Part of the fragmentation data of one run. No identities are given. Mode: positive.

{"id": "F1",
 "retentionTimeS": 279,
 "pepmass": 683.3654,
 "ions": [[266.1028,1.000],[194.1186,0.390],[303.1702,0.233],[319.2027,0.226],[267.1053,0.193],[204.1026,0.156],[391.1855,0.148],[220.0983,0.111],[320.2045,0.078],[345.1801,0.075],[126.0911,0.059],[195.1215,0.052],[392.1920,0.051],[293.1878,0.049],[470.2654,0.043],[168.1014,0.042],[248.0909,0.042],[180.1024,0.039],[304.1690,0.035],[192.1000,0.034],[329.1878,0.032],[595.3509,0.032],[176.1073,0.031]]}

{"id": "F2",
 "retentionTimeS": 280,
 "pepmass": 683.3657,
 "ions": [[266.1031,1.000],[194.1177,0.503],[303.1703,0.291],[319.2027,0.245],[391.1844,0.189],[267.1072,0.181],[204.1007,0.108],[180.1031,0.103],[126.0917,0.097],[293.1847,0.094],[220.0949,0.085],[595.3495,0.079],[392.1894,0.069],[192.1011,0.061],[168.1036,0.055],[176.1078,0.053],[195.1219,0.053],[470.2627,0.052],[222.1124,0.051],[345.1797,0.050],[343.1600,0.041],[344.1752,0.040],[301.1877,0.039],[320.2061,0.037],[248.0910,0.035],[593.3402,0.034],[329.1884,0.034],[205.1033,0.034]]}

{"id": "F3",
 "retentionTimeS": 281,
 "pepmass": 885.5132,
 "ions": [[885.5121,1.000],[883.4952,0.292],[760.4315,0.238],[343.1650,0.209],[468.2498,0.191],[593.3340,0.155],[761.4319,0.111],[594.3409,0.063],[758.4093,0.057],[344.1707,0.056],[469.2557,0.051],[591.3195,0.049],[759.4246,0.045],[466.2346,0.042],[595.3459,0.037],[592.3215,0.036],[634.3328,0.034],[762.4327,0.033],[180.1041,0.030],[633.3341,0.030],[882.4828,0.026],[635.3387,0.025],[470.2556,0.021],[181.1087,0.015],[345.1736,0.013],[589.2975,0.012],[881.4897,0.011],[303.1699,0.011]]}

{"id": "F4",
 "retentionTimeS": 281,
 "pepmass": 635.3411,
 "ions": [[331.1629,1.000],[202.0835,0.267],[180.1021,0.224],[327.1663,0.187],[332.1654,0.129],[206.0783,0.125],[635.3453,0.105],[345.1441,0.088],[328.1732,0.084],[148.0718,0.082],[204.0610,0.070],[166.0856,0.067],[510.1438,0.063],[347.1198,0.055],[345.0578,0.051],[633.3182,0.051],[633.4293,0.048],[632.4277,0.047],[468.2047,0.045],[262.1451,0.044],[509.2383,0.044],[633.3862,0.043],[307.0767,0.042],[316.1211,0.042],[293.1219,0.041]]}

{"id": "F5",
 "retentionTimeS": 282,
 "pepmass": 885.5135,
 "ions": [[885.5123,1.000],[468.2495,0.408],[343.1660,0.378],[760.4241,0.319],[883.4968,0.290],[593.3308,0.238],[761.4342,0.170],[594.3400,0.156],[469.2525,0.114],[758.4153,0.098],[591.3213,0.088],[344.1680,0.082],[882.4844,0.065],[180.1012,0.061],[466.2359,0.060],[759.4175,0.060],[762.4386,0.053],[595.3481,0.049],[581.3227,0.044],[470.2568,0.040],[633.3230,0.039],[592.3234,0.037],[634.3334,0.034],[467.2401,0.031],[456.2484,0.026],[582.3459,0.025],[590.2975,0.024],[635.3408,0.022]]}

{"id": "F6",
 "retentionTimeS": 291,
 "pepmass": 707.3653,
 "ions": [[707.3658,1.000],[582.2816,0.344],[457.1962,0.151],[595.3490,0.150],[583.2855,0.130],[290.1031,0.123],[439.1877,0.118],[564.2712,0.102],[470.2647,0.095],[580.2666,0.079],[397.1779,0.061],[596.3530,0.051],[689.3544,0.040],[455.1812,0.039],[522.2635,0.038],[458.1990,0.037],[421.1758,0.037],[581.2714,0.035],[705.3491,0.034],[565.2738,0.034],[456.1895,0.033],[440.1909,0.032],[345.1802,0.032],[546.2604,0.032],[504.2489,0.031],[292.1194,0.030],[344.1739,0.029],[343.1684,0.029]]}

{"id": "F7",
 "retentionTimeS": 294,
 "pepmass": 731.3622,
 "ions": [[617.3311,1.000],[618.3306,0.379],[492.2463,0.375],[202.0839,0.157],[493.2504,0.114],[615.3217,0.113],[439.1843,0.109],[315.1749,0.097],[180.1005,0.094],[729.3423,0.082],[367.1624,0.079],[327.1692,0.078],[420.2209,0.075],[619.3378,0.063],[312.1422,0.062],[323.1728,0.047],[616.3226,0.047],[328.1713,0.046],[731.3593,0.044],[345.1802,0.042],[368.1843,0.041],[126.0904,0.040],[470.2597,0.040],[190.0850,0.039],[491.2399,0.039],[490.2344,0.038],[294.1320,0.036],[419.2166,0.034]]}

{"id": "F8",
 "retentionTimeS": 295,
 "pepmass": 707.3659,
 "ions": [[595.3477,1.000],[580.2661,0.852],[707.3635,0.578],[470.2673,0.414],[292.1199,0.351],[581.2679,0.349],[705.3538,0.333],[596.3507,0.324],[345.1848,0.264],[290.1034,0.227],[417.1978,0.220],[455.1851,0.214],[344.1736,0.205],[456.1812,0.196],[471.2708,0.193],[593.3350,0.179],[457.1998,0.174],[582.2750,0.171],[291.1334,0.168],[439.1888,0.104],[346.1863,0.096],[594.3274,0.096],[416.2210,0.091],[180.1017,0.090],[564.2753,0.090],[343.1610,0.087],[397.1718,0.076],[536.2756,0.075]]}

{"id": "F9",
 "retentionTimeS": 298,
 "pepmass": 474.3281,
 "ions": [[472.3027,1.000],[142.9383,0.468],[474.3220,0.434],[180.1023,0.139],[149.0970,0.117],[454.2967,0.112],[455.2905,0.099],[109.0678,0.090],[161.1310,0.089]]}

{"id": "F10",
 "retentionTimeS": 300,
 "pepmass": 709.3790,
 "ions": [[595.3488,1.000],[292.1186,0.806],[470.2651,0.457],[596.3517,0.365],[417.2020,0.181],[293.1220,0.145],[471.2706,0.121],[345.1826,0.109],[418.2066,0.066],[597.3582,0.051],[180.1023,0.031]]}

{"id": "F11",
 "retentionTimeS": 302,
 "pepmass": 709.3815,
 "ions": [[292.1187,1.000],[595.3478,0.483],[417.2030,0.218],[596.3505,0.194],[470.2658,0.172],[293.1237,0.159],[345.1813,0.084],[594.3466,0.056],[597.3619,0.054],[344.1725,0.049],[471.2712,0.049],[291.1309,0.046],[168.1019,0.044],[593.3370,0.038],[294.1339,0.032],[180.1032,0.031]]}

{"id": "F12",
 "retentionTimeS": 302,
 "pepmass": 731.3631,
 "ions": [[439.1851,1.000],[617.3297,0.903],[618.3340,0.417],[492.2488,0.334],[440.1897,0.233],[615.3099,0.182],[327.1697,0.140],[295.1447,0.134],[493.2482,0.129],[166.0855,0.126],[303.1693,0.100],[314.1052,0.095],[315.1662,0.086],[616.3152,0.083],[126.0913,0.080],[367.1638,0.077],[180.1031,0.073],[313.0983,0.070],[317.1173,0.066],[202.0896,0.064],[167.0765,0.058],[180.0780,0.057],[437.1720,0.057],[148.0725,0.056],[611.3322,0.056],[728.4030,0.056],[729.3151,0.054],[294.1349,0.052]]}

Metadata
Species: Homo sapiens
MS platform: maXis
Preparation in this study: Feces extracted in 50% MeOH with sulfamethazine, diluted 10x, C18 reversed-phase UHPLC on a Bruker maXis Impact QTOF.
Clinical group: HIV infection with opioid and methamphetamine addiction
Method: C18 RP-UHPLC, Bruker maXis Impact
Extract: 50% methanol
Treatment: no buffer
Material: feces
Data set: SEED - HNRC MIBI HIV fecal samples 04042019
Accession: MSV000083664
